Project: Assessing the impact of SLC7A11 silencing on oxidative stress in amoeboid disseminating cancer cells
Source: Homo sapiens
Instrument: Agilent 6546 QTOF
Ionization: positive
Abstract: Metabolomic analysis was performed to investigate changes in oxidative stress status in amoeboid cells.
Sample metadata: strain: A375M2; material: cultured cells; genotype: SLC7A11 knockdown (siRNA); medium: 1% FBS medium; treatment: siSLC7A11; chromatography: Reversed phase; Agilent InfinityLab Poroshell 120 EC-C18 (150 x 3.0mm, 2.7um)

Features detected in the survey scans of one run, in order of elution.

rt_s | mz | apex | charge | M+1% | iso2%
8 | 563.370 | 7.1e3 | - | - | -
8 | 406.327 | 5.7e3 | - | - | -
9 | 341.265 | 6.3e3 | - | - | -
9 | 538.363 | 6.1e3 | - | - | -
9 | 287.083 | 5.9e3 | - | - | -
10 | 349.181 | 1.5e4 | - | - | -
10 | 437.233 | 1.4e4 | - | - | -
10 | 413.263 | 1.1e4 | - | - | -
10 | 104.106 | 8.6e3 | - | - | -
10 | 525.285 | 8.0e3 | 1 | 46 | -
10 | 569.310 | 7.8e3 | - | - | -
10 | 329.212 | 7.4e3 | - | - | -
10 | 928.660 | 5.8e3 | - | - | -
10 | 745.414 | 5.3e3 | - | - | -
10 | 928.673 | 4.4e3 | - | - | -
11 | 350.890 | 1.6e4 | - | - | -
11 | 101.107 | 1.5e4 | - | - | -
11 | 334.913 | 6.9e3 | - | - | -
11 | 418.876 | 6.0e3 | - | - | -
11 | 475.322 | 5.5e3 | - | - | -
11 | 453.315 | 4.3e3 | - | - | -
12 | 261.129 | 1.5e4 | 1 | 19 | -
12 | 412.860 | 1.3e4 | - | - | -
12 | 556.366 | 1.2e4 | - | - | -
12 | 217.104 | 1.2e4 | - | - | -
12 | 266.926 | 6.8e3 | - | - | -
12 | 396.883 | 6.4e3 | - | - | -
12 | 271.211 | 5.3e3 | - | - | -
13 | 474.830 | 1.9e4 | - | - | -
13 | 328.896 | 1.6e4 | 1 | 18 | -
13 | 458.853 | 1.3e4 | - | - | -
13 | 599.362 | 1.1e4 | 1 | 36 | -
13 | 218.909 | 1.1e4 | - | - | -
13 | 170.927 | 8.8e3 | - | - | -
13 | 215.920 | 8.7e3 | - | - | -
13 | 125.985 | 7.7e3 | - | - | -
13 | 182.961 | 7.5e3 | - | - | -
13 | 232.889 | 6.4e3 | - | - | -
13 | 355.366 | 5.3e3 | - | - | -
13 | 322.345 | 4.9e3 | - | - | -
13 | 615.355 | 4.1e3 | - | - | -
13 | 216.912 | 4.0e3 | - | - | -
14 | 162.973 | 1.8e4 | - | - | -
14 | 385.170 | 7.0e3 | - | - | -
14 | 162.982 | 4.7e3 | - | - | -
14 | 129.019 | 4.1e3 | - | - | -
14 | 350.211 | 3.9e3 | - | - | -
15 | 100.956 | 8.0e3 | - | - | -
15 | 210.888 | 7.1e3 | - | - | -
15 | 126.966 | 6.0e3 | - | - | -
15 | 220.882 | 5.4e3 | - | - | -
15 | 202.899 | 4.6e3 | - | - | -
15 | 401.164 | 4.6e3 | - | - | -
15 | 274.272 | 4.3e3 | - | - | -
15 | 267.877 | 4.1e3 | - | - | -
16 | 168.911 | 9.8e3 | - | - | -
16 | 275.865 | 4.8e3 | - | - | -
16 | 336.815 | 3.9e3 | - | - | -
16 | 328.268 | 3.8e3 | - | - | -
17 | 145.909 | 6.2e3 | - | - | -
17 | 382.821 | 4.8e3 | - | - | -
17 | 350.840 | 3.9e3 | - | - | -
18 | 160.180 | 1.9e4 | 1 | 15 | -
18 | 174.877 | 1.4e4 | - | - | -
18 | 512.778 | 4.8e3 | - | - | -
18 | 366.843 | 4.3e3 | - | - | -
19 | 143.153 | 9.4e3 | - | - | -
19 | 298.881 | 6.5e3 | - | - | -
19 | 366.856 | 4.6e3 | - | - | -
19 | 496.800 | 3.8e3 | - | - | -
20 | 252.863 | 1.3e4 | - | - | -
20 | 282.891 | 1.3e4 | 1 | 23 | 15
20 | 320.850 | 7.1e3 | - | - | -
20 | 185.892 | 5.2e3 | - | - | -
20 | 236.886 | 5.1e3 | - | - | -
21 | 120.935 | 1.7e4 | - | - | -
21 | 304.884 | 6.2e3 | - | - | -
21 | 518.794 | 4.0e3 | - | - | -
22 | 258.881 | 5.3e3 | - | - | -
22 | 334.846 | 5.2e3 | - | - | -
22 | 466.773 | 4.8e3 | - | - | -
22 | 332.856 | 4.5e3 | - | - | -
23 | 233.890 | 1.3e4 | - | - | -
23 | 450.807 | 1.3e4 | - | - | -
23 | 224.885 | 8.0e3 | - | - | -
23 | 116.088 | 5.7e3 | - | - | -
23 | 456.824 | 5.1e3 | - | - | -
23 | 225.902 | 4.9e3 | - | - | -
23 | 178.896 | 4.3e3 | - | - | -
23 | 664.716 | 4.1e3 | - | - | -
24 | 118.946 | 1.3e4 | - | - | -
24 | 109.942 | 7.4e3 | - | - | -
24 | 321.872 | 7.2e3 | - | - | -
24 | 340.845 | 6.6e3 | - | - | -
24 | 642.735 | 6.1e3 | - | - | -
24 | 100.963 | 5.3e3 | - | - | -
25 | 218.888 | 7.5e3 | - | - | -
25 | 632.782 | 5.7e3 | - | - | -
25 | 314.878 | 3.9e3 | - | - | -
25 | 840.688 | 3.9e3 | - | - | -
